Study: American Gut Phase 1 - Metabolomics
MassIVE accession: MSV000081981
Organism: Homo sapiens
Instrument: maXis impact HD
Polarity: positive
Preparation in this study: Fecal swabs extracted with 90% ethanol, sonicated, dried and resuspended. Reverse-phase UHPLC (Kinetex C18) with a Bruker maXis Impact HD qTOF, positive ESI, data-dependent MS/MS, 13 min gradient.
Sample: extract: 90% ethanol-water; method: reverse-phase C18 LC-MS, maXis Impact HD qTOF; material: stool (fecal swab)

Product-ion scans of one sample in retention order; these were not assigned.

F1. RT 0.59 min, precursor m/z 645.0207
**INTENSE [over 30%]** 115.034,155.967,428.907,590.944,597.288,645.019
**MODERATE [10 to 30%]** 230.893,284.816,420.865,456.004,537.292,545.943,557.681,618.289,621.287,642.018

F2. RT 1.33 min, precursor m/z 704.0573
**INTENSE [over 30%]** 644.011
**MODERATE [10 to 30%]** 101.001
**FAINT [up to 10%]** 84.080,84.961,90.977,209.016,231.064,239.160,239.850,336.946,370.865,466.419,474.005,479.853,479.945,509.165,530.796,531.050,594.889,609.126,629.215,643.951,644.991,685.989,697.949

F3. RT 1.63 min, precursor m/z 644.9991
**INTENSE [over 30%]** 233.922,350.136,370.194,387.240,431.030,441.981,455.986,481.929,510.182,524.855,526.664,534.084,622.006

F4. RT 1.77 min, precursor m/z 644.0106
**INTENSE [over 30%]** 644.015
**FAINT [up to 10%]** 152.972,245.151,260.922,290.933,313.917,352.930,356.968,372.069,409.100,442.903,459.109,480.119,520.195,544.553,546.768,564.644,569.809,574.872,581.991,583.914,586.059,601.997,610.034,621.029,622.042,641.004

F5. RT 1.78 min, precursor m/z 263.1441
**INTENSE [over 30%]** 261.129
**FAINT [up to 10%]** 221.913,223.894,255.949,258.955

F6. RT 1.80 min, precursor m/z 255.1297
**INTENSE [over 30%]** 133.083,239.148
**MODERATE [10 to 30%]** 89.060
**FAINT [up to 10%]** 104.040,177.119,195.122,208.124,221.146,239.061

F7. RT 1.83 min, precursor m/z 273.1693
**INTENSE [over 30%]** 153.124,176.947,201.001,237.123,243.012,250.936,254.932,273.170

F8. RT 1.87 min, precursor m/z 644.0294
**INTENSE [over 30%]** 229.004,323.212,329.991,336.959,337.205,345.024,360.997,408.956,455.009,498.777,519.037,530.073,536.865,564.961,566.854,571.103,572.921,597.927,633.507

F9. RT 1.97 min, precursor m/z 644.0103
**INTENSE [over 30%]** 644.015
**MODERATE [10 to 30%]** 223.041
**FAINT [up to 10%]** 200.952,212.986,311.950,312.157,370.051,379.170,381.085,454.994,474.086,479.171,518.020,551.206,554.832,568.736,582.024,602.025,605.988,613.207,616.900,618.734,641.471

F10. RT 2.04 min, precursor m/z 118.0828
**INTENSE [over 30%]** 118.086
**MODERATE [10 to 30%]** 117.069
**FAINT [up to 10%]** 117.966

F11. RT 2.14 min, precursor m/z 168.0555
**INTENSE [over 30%]** 168.054
**MODERATE [10 to 30%]** 102.969,148.058
**FAINT [up to 10%]** 84.957,95.084,125.987,126.043,135.051,139.049,143.995,150.095,152.111,152.984,155.044

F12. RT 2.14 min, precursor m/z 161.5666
**INTENSE [over 30%]** 113.035,139.052,148.058
**MODERATE [10 to 30%]** 137.012,144.997,147.986

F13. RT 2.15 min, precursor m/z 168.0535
**INTENSE [over 30%]** 168.054
**MODERATE [10 to 30%]** 84.959,146.042,166.026
**FAINT [up to 10%]** 89.059,104.034,112.987,126.041,139.053,144.006,150.988,151.095

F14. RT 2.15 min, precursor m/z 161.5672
**INTENSE [over 30%]** 84.950,113.035,115.008,116.973,120.999,133.059,135.048,139.047,143.005,148.056

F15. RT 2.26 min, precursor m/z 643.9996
**INTENSE [over 30%]** 86.099,291.160,300.834,317.863,350.191,389.080,398.048,445.082,454.867,467.512,468.862,499.227,509.004,559.928,585.250,590.935,591.409,594.793,602.036,625.352,629.163,637.988,640.998

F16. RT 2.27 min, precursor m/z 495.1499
**INTENSE [over 30%]** 495.147
**MODERATE [10 to 30%]** 369.877,426.897
**FAINT [up to 10%]** 100.108,175.142,204.149,242.976,257.074,264.953,273.856,276.816,308.950,347.163,354.891,363.131,377.044,381.899,393.215,412.185,424.137,438.026,439.863,447.550,473.064,485.059,488.032

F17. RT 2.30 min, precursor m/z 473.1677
**INTENSE [over 30%]** 393.209
**MODERATE [10 to 30%]** 177.050,244.935,300.939,394.214,395.224,471.200
**FAINT [up to 10%]** 144.993,205.081,205.103,238.079,278.881,289.143,299.045,308.869,315.135,317.054,353.114,357.224,358.011,378.798,380.651,390.882,394.936,395.301,411.706,413.981

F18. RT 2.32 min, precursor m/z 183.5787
**INTENSE [over 30%]** 161.064
**MODERATE [10 to 30%]** 97.972,113.963,115.980,139.048,146.018,163.030,172.065,181.038
**FAINT [up to 10%]** 90.949,117.980,131.968,137.010,155.976,162.065

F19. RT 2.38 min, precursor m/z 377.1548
**INTENSE [over 30%]** 90.998,100.992,163.022,167.022,177.039,205.034,243.944,252.797,256.003,265.095,269.988,283.959,312.882,319.137,349.166,367.061
**MODERATE [10 to 30%]** 241.009,282.208

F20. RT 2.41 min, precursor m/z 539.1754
**INTENSE [over 30%]** 539.172
**MODERATE [10 to 30%]** 239.088,419.224
**FAINT [up to 10%]** 149.018,193.043,216.887,216.912,243.089,258.111,261.076,274.994,303.145,309.947,319.007,319.134,335.160,339.908,356.889,375.219,395.481,420.229,421.925,430.897,437.235,438.258,439.250,451.124,471.182

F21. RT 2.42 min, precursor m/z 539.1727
**INTENSE [over 30%]** 539.170
**FAINT [up to 10%]** 95.084,133.098,211.040,245.067,248.038,292.044,329.131,331.143,341.202,376.962,386.457,419.229,423.069,437.235,438.240,439.226,446.887,449.890,469.162,482.083,482.823,492.965,500.997,519.080,519.257,520.208

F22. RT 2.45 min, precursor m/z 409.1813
**INTENSE [over 30%]** 407.188,409.183
**FAINT [up to 10%]** 108.042,133.100,161.132,163.023,183.172,189.011,200.994,201.058,202.928,221.075,254.089,275.107,293.335,306.157,308.980,323.199,331.023,331.167,339.230,347.116,363.161,364.155,365.144,383.992,391.038,391.799

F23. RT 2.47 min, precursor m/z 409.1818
**INTENSE [over 30%]** 407.189,409.183
**FAINT [up to 10%]** 140.065,163.980,178.108,181.106,213.967,231.082,231.985,255.978,259.909,283.264,293.349,336.962,337.221,345.051,349.188,351.186,356.361,360.993,366.110,370.138,374.912,378.845,386.985,388.999,393.821,405.752

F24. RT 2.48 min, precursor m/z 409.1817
**INTENSE [over 30%]** 407.188
**MODERATE [10 to 30%]** 349.182

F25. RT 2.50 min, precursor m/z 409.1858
**INTENSE [over 30%]** 407.188
**MODERATE [10 to 30%]** 349.182
**FAINT [up to 10%]** 350.189,409.189

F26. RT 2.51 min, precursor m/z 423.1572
**INTENSE [over 30%]** 421.170,423.157
**FAINT [up to 10%]** 145.011,163.023,207.051,225.066,225.112,238.153,249.044,251.088,253.086,280.999,305.145,311.945,327.008,335.121,337.202,345.154,358.927,363.157,365.005,377.048,405.247,421.130

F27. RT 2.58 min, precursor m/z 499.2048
**INTENSE [over 30%]** 453.202,454.198
**MODERATE [10 to 30%]** 189.051,207.054,233.065,277.094,409.173,453.136
**FAINT [up to 10%]** 84.081,133.063,145.018,151.095,181.016,181.044,212.978,231.054,251.078,252.074,259.085,295.116,321.126,365.148,394.880,398.879,409.120,439.911,446.971,469.210

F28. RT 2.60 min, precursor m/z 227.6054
**INTENSE [over 30%]** 139.052,163.027,183.080,205.091,207.055
**MODERATE [10 to 30%]** 89.059,145.018,148.057,161.064,187.030,189.041,223.958
**FAINT [up to 10%]** 85.072,95.026,163.060,164.032,195.097,199.024,201.087,204.083,206.074,217.037,225.062

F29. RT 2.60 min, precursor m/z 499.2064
**INTENSE [over 30%]** 453.204
**MODERATE [10 to 30%]** 163.027,454.200
**FAINT [up to 10%]** 84.099,132.998,145.020,147.938,189.041,207.056,208.051,219.984,225.061,251.074,259.089,260.902,278.083,278.940,282.123,299.096,304.122,313.051,318.175,331.043,357.054,409.178,474.139,496.224,497.260

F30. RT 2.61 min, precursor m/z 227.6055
**INTENSE [over 30%]** 183.075,205.091,207.055
**MODERATE [10 to 30%]** 131.045,139.052,149.021,149.064,161.060,163.022,174.070,181.039,186.974,197.129,225.065
**FAINT [up to 10%]** 160.947,161.189,172.948,183.002,189.043

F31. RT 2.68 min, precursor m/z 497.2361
**INTENSE [over 30%]** 495.238,497.235
**FAINT [up to 10%]** 85.028,117.994,265.088,275.907,282.185,286.885,293.961,301.175,311.128,315.053,318.973,351.171,387.032,394.216,406.985,425.438,428.010,447.692,449.545,476.292,478.197,478.581,479.236,483.157,495.126

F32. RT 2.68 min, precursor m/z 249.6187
**INTENSE [over 30%]** 161.064,163.025,183.076,205.091,207.053,227.103,233.068
**MODERATE [10 to 30%]** 145.017,148.056,152.063,174.074,181.037,189.040,196.085,225.063
**FAINT [up to 10%]** 99.002,126.041,142.994,146.020,157.020,162.066,186.047,207.028,218.100,221.065,226.076,228.094,237.220

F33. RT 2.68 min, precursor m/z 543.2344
**INTENSE [over 30%]** 497.224
**MODERATE [10 to 30%]** 207.057,233.071,277.098
**FAINT [up to 10%]** 83.021,157.103,163.031,208.056,233.932,236.008,249.055,251.084,294.129,303.104,311.121,320.901,321.124,322.125,327.084,375.988,397.060,453.098,495.581,497.171,498.234,499.231,540.267,541.287

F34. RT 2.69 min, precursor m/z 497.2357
**INTENSE [over 30%]** 495.243,497.235
**FAINT [up to 10%]** 339.980,345.172,393.215,397.028,437.238,494.822

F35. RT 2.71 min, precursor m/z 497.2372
**INTENSE [over 30%]** 495.241
**MODERATE [10 to 30%]** 437.236,497.238
**FAINT [up to 10%]** 438.241

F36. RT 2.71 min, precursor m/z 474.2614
**INTENSE [over 30%]** 89.059,133.085,459.279
**MODERATE [10 to 30%]** 177.111,460.284
**FAINT [up to 10%]** 87.044,103.039,131.070,221.137,265.163,283.173,371.228,415.254

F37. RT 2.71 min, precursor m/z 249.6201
**INTENSE [over 30%]** 92.055,128.100,139.052,145.015,161.066,181.041,189.043,193.075,205.089,218.109,225.066,227.067,227.098
**MODERATE [10 to 30%]** 89.059,100.989,119.002,124.994,133.969,148.056,183.072,189.021,191.022,206.088,207.047,208.054,219.069,233.067,246.092

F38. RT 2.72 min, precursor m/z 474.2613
**INTENSE [over 30%]** 89.059,133.085,459.279
**MODERATE [10 to 30%]** 177.111,460.282
**FAINT [up to 10%]** 87.043,103.039,134.089,221.138,265.161,309.194,371.226,415.258

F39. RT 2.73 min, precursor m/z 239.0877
**INTENSE [over 30%]** 239.091
**MODERATE [10 to 30%]** 180.984,221.101
**FAINT [up to 10%]** 105.032,201.867,209.052,219.087,221.941,224.031,233.941

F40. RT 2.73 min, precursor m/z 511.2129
**INTENSE [over 30%]** 509.222,511.216
**MODERATE [10 to 30%]** 393.214,453.213
**FAINT [up to 10%]** 116.996,172.103,237.011,240.034,251.079,252.929,259.078,273.043,274.886,281.099,299.097,305.182,327.241,335.122,403.927,409.159,424.274,425.039,425.151,435.852,450.994,457.006,502.432,509.158

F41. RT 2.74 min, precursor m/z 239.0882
**INTENSE [over 30%]** 239.086
**MODERATE [10 to 30%]** 97.100
**FAINT [up to 10%]** 161.137,185.864,217.071

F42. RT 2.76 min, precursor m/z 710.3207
**INTENSE [over 30%]** 613.340
**MODERATE [10 to 30%]** 207.056,598.713,614.338,615.347
**FAINT [up to 10%]** 177.116,199.095,230.987,244.924,246.977,276.945,279.001,296.060,369.095,374.101,404.824,406.098,460.850,461.092,464.153,504.905,529.068,535.141,546.199,549.003,578.296,609.392,630.074

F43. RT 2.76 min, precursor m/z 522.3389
**INTENSE [over 30%]** 89.059,133.085,503.306,520.333
**MODERATE [10 to 30%]** 177.111,504.309
**FAINT [up to 10%]** 87.043,131.070,134.089,221.138,265.164,309.189,415.254,459.278,505.313,522.339

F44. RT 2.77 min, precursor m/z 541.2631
**INTENSE [over 30%]** 541.259
**MODERATE [10 to 30%]** 539.274
**FAINT [up to 10%]** 89.058,127.090,133.091,144.054,214.988,238.034,239.091,277.134,304.898,333.041,339.046,345.140,366.994,376.198,381.064,391.103,421.102,434.180,438.070,455.129,471.216,480.910,498.282,498.495,521.159,528.514

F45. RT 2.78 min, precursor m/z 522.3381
**INTENSE [over 30%]** 89.059,133.085,503.306,520.332
**MODERATE [10 to 30%]** 177.112,504.309
**FAINT [up to 10%]** 87.044,134.088,221.138,265.163,283.173,309.190,415.251,459.281,505.313,522.337

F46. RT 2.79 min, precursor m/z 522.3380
**INTENSE [over 30%]** 89.060,133.086,503.306,520.333
**MODERATE [10 to 30%]** 177.112,504.309
**FAINT [up to 10%]** 87.044,131.071,134.087,221.137,265.163,309.189,415.257,459.280,505.312,522.337

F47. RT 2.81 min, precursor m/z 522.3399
**INTENSE [over 30%]** 89.059,133.086,503.306,520.333
**MODERATE [10 to 30%]** 177.111,504.311
**FAINT [up to 10%]** 87.043,90.062,134.089,221.138,265.163,283.175,309.199,327.199,459.281,505.312,522.339

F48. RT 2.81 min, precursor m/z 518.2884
**INTENSE [over 30%]** 89.060,133.085,503.306
**MODERATE [10 to 30%]** 177.111,504.309
**FAINT [up to 10%]** 87.044,103.039,131.070,221.139,239.150,265.166,309.191,415.253,459.277,485.289

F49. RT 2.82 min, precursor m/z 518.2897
**INTENSE [over 30%]** 89.059,133.086,503.306
**MODERATE [10 to 30%]** 177.111,504.312
**FAINT [up to 10%]** 77.059,87.044,90.062,103.039,131.072,134.088,147.063,175.093,207.125,221.139,235.118,239.149,265.164,309.193,327.202,415.255,459.278,518.285

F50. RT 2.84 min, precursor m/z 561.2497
**INTENSE [over 30%]** 89.060,133.085,547.333
**MODERATE [10 to 30%]** 177.111
**FAINT [up to 10%]** 87.044,131.071,134.088,221.137,265.165,309.191,353.219,397.243,503.307,548.338

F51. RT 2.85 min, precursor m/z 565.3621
**INTENSE [over 30%]** 89.059,133.086,547.332,565.362
**MODERATE [10 to 30%]** 177.112,548.336
**FAINT [up to 10%]** 87.044,90.063,131.069,134.089,221.137,265.163,309.191,353.217,503.307,549.338
